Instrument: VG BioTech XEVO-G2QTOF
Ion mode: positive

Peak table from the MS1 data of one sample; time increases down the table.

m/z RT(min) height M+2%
175.148 5.81 5.0e2 -
407.297 5.81 6.3e2 -
463.269 5.81 5.4e2 -
421.273 5.81 5.1e2 -
149.131 5.81 5.3e2 -
339.107 5.81 1.1e3 -
705.354 5.81 1.1e3 -
440.281 5.81 5.6e2 -
203.182 5.82 6.8e2 -
467.240 5.82 5.5e2 -
269.229 5.82 7.0e2 -
303.234 5.82 5.0e2 -
415.219 5.82 7.4e2 -
171.101 5.83 1.2e3 -
1087.498 5.83 6.4e2 -
305.250 5.83 5.0e2 -
1351.614 5.83 8.5e2 -
301.183 5.83 5.8e2 -
365.141 5.83 8.2e2 -
570.226 5.83 6.1e2 -
1018.456 5.83 5.5e2 -
1115.436 5.84 8.2e2 -
1151.423 5.84 6.4e2 -
551.218 5.84 7.4e2 -
397.215 5.84 5.0e2 -
1017.460 5.84 1.5e3 -
303.229 5.84 6.2e2 -
1152.481 5.84 9.4e2 -
1018.488 5.84 6.0e2 -
1098.422 5.84 5.1e2 -
1073.512 5.85 9.5e2 -
1152.438 5.85 8.3e2 -
1018.469 5.85 9.2e2 -
623.192 5.85 5.1e2 -
283.171 5.85 1.3e3 -
488.270 5.85 1.2e3 -
1115.429 5.85 1.2e3 -
999.459 5.85 8.7e2 -
513.196 5.85 1.5e3 -
1116.450 5.85 7.1e2 -
107.085 5.85 5.3e2 -
1037.478 5.86 6.4e2 -
973.539 5.86 5.8e2 -
612.284 5.86 5.7e2 -
1173.471 5.86 1.1e3 -
1055.489 5.86 9.7e2 -
1153.492 5.86 7.2e2 -
1098.441 5.86 6.2e2 -
1017.471 5.86 1.6e3 -
1135.443 5.86 9.2e2 -
488.280 5.86 8.0e2 -
602.271 5.86 6.6e2 -
937.513 5.86 5.9e2 -
177.058 5.86 5.4e2 -
1073.514 5.86 1.4e3 -
382.137 5.86 6.2e2 -
1036.479 5.87 1.6e3 -
1097.422 5.87 1.1e3 -
1056.499 5.87 5.7e2 -
1134.447 5.87 1.5e3 -
735.306 5.87 9.5e2 24
265.156 5.87 7.0e2 -
973.525 5.87 7.5e2 -
602.261 5.88 7.0e2 -
551.214 5.88 6.0e2 -
1116.440 5.88 5.9e2 -
126.099 5.88 6.3e2 -
203.176 5.88 5.4e2 -
1351.625 5.88 5.3e2 -
1091.476 5.88 5.3e2 -
382.143 5.88 7.3e2 -
265.159 5.89 6.9e2 -
570.230 5.89 1.0e3 -
1055.478 5.89 6.2e2 -
171.097 5.89 5.4e2 -
449.232 5.89 1.3e3 -
551.225 5.89 5.8e2 -
1133.430 5.90 1.3e3 -
1036.495 5.90 9.2e2 -
107.086 5.90 6.9e2 -
735.304 5.90 6.7e2 -
1173.472 5.90 6.5e2 -
433.227 5.90 1.1e3 -
513.201 5.90 5.7e2 -
1092.528 5.90 5.7e2 -
1135.444 5.90 5.5e2 -
217.195 5.90 5.4e2 -
283.170 5.91 1.6e3 -
1072.481 5.91 1.1e3 -
1035.465 5.91 9.3e2 -
151.075 5.91 8.3e2 -
602.276 5.91 5.8e2 -
1035.504 5.91 5.6e2 -
1152.495 5.91 5.3e2 -
1152.426 5.91 7.5e2 -
1073.517 5.91 7.1e2 -
602.266 5.91 6.3e2 -
535.293 5.91 6.3e2 -
1036.486 5.91 6.2e2 -
525.270 5.92 6.6e2 -
1055.482 5.92 4.9e2 -
1151.430 5.92 9.0e2 -
1151.464 5.92 1.6e3 -
452.258 5.92 6.1e2 -
301.179 5.93 1.2e3 -
1091.490 5.93 8.5e2 -
1133.436 5.93 5.9e2 -
269.225 5.93 1.2e3 -
1054.510 5.93 5.7e2 -
471.270 5.93 5.3e2 -
570.235 5.93 5.4e2 -
449.229 5.93 5.2e2 -
452.248 5.93 5.2e2 -
269.229 5.93 1.1e3 -
201.164 5.94 4.9e2 -
415.231 5.94 5.2e2 -
452.253 5.95 5.4e2 -
283.167 5.95 1.3e3 -
301.214 5.95 7.1e2 -
470.258 5.95 5.9e2 -
405.280 5.96 5.5e2 -
339.107 5.96 6.7e2 -
423.253 5.97 5.6e2 -
451.232 5.97 5.2e2 -
177.054 5.97 1.6e3 -
423.291 5.97 9.1e2 -
203.179 5.97 8.4e2 -
217.198 5.97 5.2e2 -
405.272 5.98 5.6e2 -
451.238 5.98 7.8e2 -
217.195 5.99 6.1e2 -
531.209 5.99 5.7e2 -
535.288 5.99 6.2e2 -
451.243 6.00 5.1e2 -
439.279 6.00 4.9e2 -
443.317 6.00 4.9e2 -
158.959 6.01 5.6e2 -
707.363 6.01 5.9e2 -
709.380 6.02 1.5e3 16
443.309 6.02 5.7e2 -
442.300 6.02 8.6e2 -
710.390 6.02 5.6e2 -
487.266 6.03 9.6e2 -
467.239 6.03 7.1e2 -
281.149 6.03 9.2e2 -
1007.510 6.03 6.4e2 -
449.232 6.04 9.3e2 -
520.291 6.04 1.5e3 -
281.153 6.04 1.6e3 -
551.292 6.04 5.6e2 -
587.229 6.04 5.7e2 -
1007.511 6.05 5.9e2 -
211.134 6.05 5.8e2 -
548.320 6.05 1.5e3 -
423.289 6.05 1.3e3 -
303.232 6.05 7.7e2 -
287.236 6.05 9.5e2 -
749.375 6.05 1.5e3 16
567.226 6.05 6.2e2 -
303.230 6.06 7.0e2 -
287.240 6.07 6.3e2 -
533.223 6.07 5.4e2 -
269.223 6.08 9.6e2 -
158.961 6.09 7.4e2 -
535.236 6.09 5.4e2 -
301.216 6.10 9.9e2 -
158.002 6.11 5.5e2 -
287.233 6.11 7.1e2 -
158.963 6.12 5.1e2 -
520.281 6.13 5.5e2 -
283.166 6.13 5.8e2 -
283.170 6.14 5.4e2 -
287.239 6.14 1.0e3 -
201.165 6.14 8.5e2 -
520.273 6.15 7.7e2 -
203.179 6.15 1.2e3 -
237.184 6.15 6.3e2 -
201.162 6.16 7.5e2 -
255.198 6.16 6.9e2 -
451.243 6.16 8.2e2 -
305.247 6.17 5.4e2 -
269.226 6.17 1.2e3 -
158.964 6.17 5.2e2 -
469.253 6.17 7.1e2 -
707.355 6.17 6.1e2 -
442.303 6.18 6.7e2 -
707.366 6.18 5.6e2 -
549.222 6.18 1.1e3 -
570.244 6.18 5.1e2 -
255.194 6.19 7.7e2 -
549.214 6.19 1.6e3 -
569.240 6.19 1.4e3 -
301.218 6.20 1.1e3 -
226.179 6.20 6.4e2 -
549.268 6.20 1.0e3 -
269.223 6.20 9.5e2 -
568.231 6.20 6.7e2 -
127.039 6.21 6.0e2 -
205.070 6.21 5.1e2 -
551.222 6.21 9.8e2 -
